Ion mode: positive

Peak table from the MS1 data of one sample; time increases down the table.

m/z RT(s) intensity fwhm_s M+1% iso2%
676.620 1042 1.1e2 4 - -
747.546 1042 1.1e2 9 - -
658.616 1042 7.3e1 5 - -
739.605 1042 7.3e1 12 - -
699.590 1042 1.2e2 6 - -
497.465 1042 1.0e2 3 - -
754.648 1042 5.6e1 7 - -
597.614 1042 5.2e1 6 - -
664.465 1043 1.4e2 5 48 -
643.534 1043 1.3e2 5 - -
425.368 1043 9.4e1 3 - -
715.586 1043 8.8e1 4 - -
488.396 1043 8.4e1 4 - -
713.594 1043 8.2e1 4 - -
474.371 1043 7.9e1 3 - -
721.579 1043 7.0e1 5 - -
369.311 1043 6.3e1 6 - -
444.337 1043 5.8e1 8 - -
455.389 1043 1.3e2 7 - -
480.419 1043 1.2e2 4 - -
383.328 1043 8.7e1 5 - -
542.546 1043 4.0e1 5 - -
987.810 1043 3.9e1 3 - -
526.524 1044 1.0e2 8 - -
638.635 1044 1.0e2 5 - -
682.587 1044 9.5e1 9 - -
581.570 1044 9.5e1 7 - -
744.585 1044 7.3e1 4 - -
349.284 1044 5.2e1 7 - -
582.578 1044 1.5e2 12 - -
698.588 1044 1.5e2 7 - -
670.570 1044 1.5e2 27 - -
655.549 1044 1.2e2 4 - -
653.536 1044 1.2e2 4 - -
683.572 1044 1.1e2 5 - -
423.349 1044 1.1e2 7 - -
668.576 1044 1.1e2 5 - -
450.389 1044 1.1e2 11 - -
403.297 1044 9.0e1 6 - -
457.343 1044 8.3e1 7 - -
